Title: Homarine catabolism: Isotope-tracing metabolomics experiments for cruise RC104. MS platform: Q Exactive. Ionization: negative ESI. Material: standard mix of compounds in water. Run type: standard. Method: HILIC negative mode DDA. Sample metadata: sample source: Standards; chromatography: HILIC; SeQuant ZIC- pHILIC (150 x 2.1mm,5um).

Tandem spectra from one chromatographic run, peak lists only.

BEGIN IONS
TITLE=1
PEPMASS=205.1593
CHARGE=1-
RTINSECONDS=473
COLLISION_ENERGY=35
56.9945 1
166.0537 4
205.1594 100
END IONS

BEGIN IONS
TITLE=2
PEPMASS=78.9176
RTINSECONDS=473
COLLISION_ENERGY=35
78.9177 100
78.9657 3
END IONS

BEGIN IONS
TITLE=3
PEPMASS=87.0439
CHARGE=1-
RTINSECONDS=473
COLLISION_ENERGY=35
61.0434 3
80.8818 2
87.0440 100
END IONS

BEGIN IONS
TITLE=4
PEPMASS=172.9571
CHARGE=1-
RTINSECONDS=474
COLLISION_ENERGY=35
132.9834 5
154.9466 100
172.9573 32
END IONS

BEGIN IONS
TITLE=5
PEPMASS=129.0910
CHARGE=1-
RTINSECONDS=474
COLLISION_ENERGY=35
61.9904 17
80.0269 19
80.0474 17
82.0557 16
116.9554 17
129.0910 100
END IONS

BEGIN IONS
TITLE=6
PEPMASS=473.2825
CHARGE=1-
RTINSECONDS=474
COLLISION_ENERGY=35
62.0527 1
79.9452 1
96.0838 1
111.8394 1
165.8177 1
205.1594 6
272.9767 1
315.2178 2
364.3405 1
457.2509 4
473.2829 100
END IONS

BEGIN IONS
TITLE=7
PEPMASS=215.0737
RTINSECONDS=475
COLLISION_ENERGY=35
65.9570 12
66.9649 23
92.0494 3
93.0527 4
138.0385 3
139.0419 2
142.9963 4
143.9997 5
144.0079 3
147.0999 8
148.9612 2
149.1156 13
158.0073 2
159.0109 3
215.0737 100
END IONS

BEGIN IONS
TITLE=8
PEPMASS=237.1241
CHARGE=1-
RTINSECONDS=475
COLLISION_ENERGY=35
80.1024 1
142.8809 1
176.1631 1
193.1340 7
222.8976 1
237.1244 100
END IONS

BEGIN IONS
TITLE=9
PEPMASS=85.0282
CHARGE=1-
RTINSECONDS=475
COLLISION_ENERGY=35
69.9161 8
85.0283 100
END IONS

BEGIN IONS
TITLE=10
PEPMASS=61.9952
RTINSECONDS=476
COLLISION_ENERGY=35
61.9872 100
61.9952 27
END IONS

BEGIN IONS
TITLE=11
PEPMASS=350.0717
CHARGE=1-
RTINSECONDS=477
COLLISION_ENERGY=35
150.0413 6
172.0235 100
176.0568 11
204.0518 6
256.0455 4
288.0719 51
332.0619 30
END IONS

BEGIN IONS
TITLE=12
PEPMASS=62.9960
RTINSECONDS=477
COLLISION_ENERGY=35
60.9919 1
62.9962 100
END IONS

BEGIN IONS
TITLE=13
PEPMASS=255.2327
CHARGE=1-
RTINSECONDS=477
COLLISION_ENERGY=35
255.2330 100
END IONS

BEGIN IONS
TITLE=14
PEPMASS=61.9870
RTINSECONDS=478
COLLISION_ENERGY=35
61.9872 100
61.9952 27
END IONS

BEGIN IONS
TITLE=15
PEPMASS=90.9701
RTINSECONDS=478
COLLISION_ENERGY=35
50.0025 18
59.0126 2
59.9662 8
64.0181 5
74.9896 39
75.9611 7
90.9702 100
END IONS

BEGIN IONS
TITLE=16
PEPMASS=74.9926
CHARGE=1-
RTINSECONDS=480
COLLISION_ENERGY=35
59.9661 1
74.9926 100
END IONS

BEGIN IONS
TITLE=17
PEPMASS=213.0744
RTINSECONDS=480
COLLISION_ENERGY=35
63.9613 10
64.9691 21
65.9685 1
92.0494 3
93.0528 3
136.0428 2
137.0464 2
141.0007 3
142.0043 4
147.1000 7
148.1124 1
149.1157 12
156.0116 1
157.0154 2
213.0782 100
END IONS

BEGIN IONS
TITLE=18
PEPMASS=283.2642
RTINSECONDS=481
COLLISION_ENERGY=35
221.2586 1
283.2646 100
END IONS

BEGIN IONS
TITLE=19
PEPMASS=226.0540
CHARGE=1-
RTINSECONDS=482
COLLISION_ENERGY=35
57.0334 88
61.9871 10
92.0494 11
141.0006 29
156.0117 100
226.0539 54
END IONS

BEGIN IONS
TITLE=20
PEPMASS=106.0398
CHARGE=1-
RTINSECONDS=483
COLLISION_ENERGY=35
59.9954 3
64.0181 11
65.0134 14
79.0290 1
106.0400 100
END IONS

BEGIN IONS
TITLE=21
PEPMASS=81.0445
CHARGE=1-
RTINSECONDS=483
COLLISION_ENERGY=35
64.0181 5
65.0133 18
81.0446 100
END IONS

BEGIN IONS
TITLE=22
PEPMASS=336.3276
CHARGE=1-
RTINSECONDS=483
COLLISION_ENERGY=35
59.9272 4
69.9671 4
69.9818 4
72.0550 4
84.8808 4
105.1072 5
182.8972 4
218.0819 4
226.9783 6
336.3274 100
END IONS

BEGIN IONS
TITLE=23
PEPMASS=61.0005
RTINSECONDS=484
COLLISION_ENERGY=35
60.9919 100
END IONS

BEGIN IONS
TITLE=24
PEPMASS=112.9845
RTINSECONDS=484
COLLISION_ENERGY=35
68.9946 100
END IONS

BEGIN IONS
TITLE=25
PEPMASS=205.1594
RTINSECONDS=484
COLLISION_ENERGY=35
56.9946 1
107.0354 1
166.0536 3
189.1281 1
205.1594 100
END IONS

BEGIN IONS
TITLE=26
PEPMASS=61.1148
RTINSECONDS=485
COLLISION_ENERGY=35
60.9919 100
END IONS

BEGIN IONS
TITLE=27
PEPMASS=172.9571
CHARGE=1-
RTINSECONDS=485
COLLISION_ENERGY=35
74.9926 5
132.9834 8
154.9466 100
172.9573 32
END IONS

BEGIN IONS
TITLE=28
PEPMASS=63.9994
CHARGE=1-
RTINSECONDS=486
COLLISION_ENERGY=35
55.9249 2
60.0131 2
62.0259 2
63.9995 100
END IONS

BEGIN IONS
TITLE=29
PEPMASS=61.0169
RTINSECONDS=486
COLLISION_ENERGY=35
60.9919 100
END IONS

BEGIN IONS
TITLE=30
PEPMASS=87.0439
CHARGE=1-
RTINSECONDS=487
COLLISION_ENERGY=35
79.9288 2
79.9429 3
87.0440 100
END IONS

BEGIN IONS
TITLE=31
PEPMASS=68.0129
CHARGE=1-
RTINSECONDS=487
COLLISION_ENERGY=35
50.0024 37
65.9973 4
68.0130 100
END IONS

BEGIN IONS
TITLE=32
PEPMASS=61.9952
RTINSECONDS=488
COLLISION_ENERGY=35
61.9872 100
61.9952 27
END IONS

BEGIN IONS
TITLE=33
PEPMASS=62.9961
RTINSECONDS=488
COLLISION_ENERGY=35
62.9962 100
END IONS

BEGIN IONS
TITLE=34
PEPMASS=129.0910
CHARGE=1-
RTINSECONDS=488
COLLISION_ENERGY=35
55.0527 21
73.9491 21
108.9272 20
129.0912 100
END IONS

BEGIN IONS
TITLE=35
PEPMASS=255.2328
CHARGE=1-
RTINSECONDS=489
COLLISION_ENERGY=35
221.2426 1
255.2330 100
END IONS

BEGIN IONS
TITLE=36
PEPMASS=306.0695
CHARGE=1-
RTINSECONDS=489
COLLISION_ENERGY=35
73.0595 2
73.0687 1
133.0148 2
150.0415 5
158.0469 2
166.0537 6
176.0569 4
189.0261 2
190.0215 12
198.0275 2
214.0219 2
216.0377 3
218.9005 6
232.0325 3
234.0482 4
240.0380 3
256.0323 5
258.0482 8
262.0437 6
274.0435 6
288.0597 3
306.0698 100
END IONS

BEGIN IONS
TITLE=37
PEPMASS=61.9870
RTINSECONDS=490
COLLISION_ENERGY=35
61.9872 100
61.9952 26
END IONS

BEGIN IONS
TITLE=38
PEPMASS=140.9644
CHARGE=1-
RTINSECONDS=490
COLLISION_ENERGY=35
63.9613 8
74.9926 100
END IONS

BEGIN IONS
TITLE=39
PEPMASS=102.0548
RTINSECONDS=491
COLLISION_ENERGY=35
63.8948 3
73.0283 62
77.9573 3
102.0549 100
END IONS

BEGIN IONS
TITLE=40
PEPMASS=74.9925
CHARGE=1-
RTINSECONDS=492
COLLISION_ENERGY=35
59.9662 1
74.9926 100
END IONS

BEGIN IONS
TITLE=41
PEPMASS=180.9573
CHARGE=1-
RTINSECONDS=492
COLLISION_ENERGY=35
74.9926 100
80.9157 5
140.9646 45
158.9754 15
180.9571 4
END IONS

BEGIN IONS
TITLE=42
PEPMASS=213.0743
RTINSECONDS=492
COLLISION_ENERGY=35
63.9613 9
64.9691 22
65.9684 1
92.0494 3
93.0528 4
136.0428 3
137.0463 2
141.0006 3
142.0042 5
147.1000 7
148.1123 1
149.1156 11
156.0118 1
157.0155 2
213.0781 100
END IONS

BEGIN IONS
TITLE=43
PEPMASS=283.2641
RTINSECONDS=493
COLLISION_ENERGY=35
61.9872 5
94.9797 1
138.0220 1
283.2644 100
END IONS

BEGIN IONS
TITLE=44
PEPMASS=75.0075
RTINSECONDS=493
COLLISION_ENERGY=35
59.9662 100
END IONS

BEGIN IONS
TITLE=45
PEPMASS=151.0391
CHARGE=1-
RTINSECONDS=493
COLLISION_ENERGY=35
56.9155 16
76.9901 45
86.0397 17
109.0395 26
136.0156 100
151.0392 85
END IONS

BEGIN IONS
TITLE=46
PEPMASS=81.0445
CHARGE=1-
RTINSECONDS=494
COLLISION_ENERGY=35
64.0181 5
65.0133 18
81.0446 100
END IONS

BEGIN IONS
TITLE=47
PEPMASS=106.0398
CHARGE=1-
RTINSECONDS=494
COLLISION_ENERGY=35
59.9953 5
64.0181 9
65.0133 15
79.0291 1
106.0399 100
END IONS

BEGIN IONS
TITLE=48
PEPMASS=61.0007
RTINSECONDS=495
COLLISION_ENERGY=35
60.9919 100
END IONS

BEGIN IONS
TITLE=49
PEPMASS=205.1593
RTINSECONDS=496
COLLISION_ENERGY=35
56.9946 1
166.0537 2
205.1594 100
END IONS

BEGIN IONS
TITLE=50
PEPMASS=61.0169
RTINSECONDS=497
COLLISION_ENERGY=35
60.9919 100
END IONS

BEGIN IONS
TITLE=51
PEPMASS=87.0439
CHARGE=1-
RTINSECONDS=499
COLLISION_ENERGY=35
51.5432 2
56.6387 2
72.7040 3
72.9345 3
79.5736 3
87.0440 100
END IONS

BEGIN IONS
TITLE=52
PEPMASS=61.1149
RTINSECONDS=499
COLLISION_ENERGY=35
60.9919 100
END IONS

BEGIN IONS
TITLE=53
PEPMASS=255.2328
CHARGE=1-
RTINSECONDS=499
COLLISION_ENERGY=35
255.2330 100
END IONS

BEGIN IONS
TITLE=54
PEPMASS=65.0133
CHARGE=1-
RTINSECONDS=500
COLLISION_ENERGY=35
58.9722 1
65.0133 100
END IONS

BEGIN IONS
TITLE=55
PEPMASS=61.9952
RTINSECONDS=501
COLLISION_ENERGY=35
61.9872 100
61.9952 27
END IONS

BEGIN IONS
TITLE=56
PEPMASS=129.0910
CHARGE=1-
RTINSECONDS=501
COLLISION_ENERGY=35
66.9151 15
85.0646 18
104.1239 13
112.0983 19
129.0909 100
END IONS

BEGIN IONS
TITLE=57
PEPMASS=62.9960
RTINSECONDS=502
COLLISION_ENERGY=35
62.9962 100
END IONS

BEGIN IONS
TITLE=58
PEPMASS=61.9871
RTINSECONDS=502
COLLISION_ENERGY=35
61.9872 100
61.9952 28
END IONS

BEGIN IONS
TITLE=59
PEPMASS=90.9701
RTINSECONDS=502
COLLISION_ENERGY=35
50.0024 10
59.0127 2
59.9660 5
74.9896 34
75.9610 5
90.9702 100
END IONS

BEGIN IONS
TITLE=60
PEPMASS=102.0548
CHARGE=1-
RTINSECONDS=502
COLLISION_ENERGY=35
64.0176 3
68.0777 3
72.0135 3
72.9183 3
73.0283 71
102.0549 100
END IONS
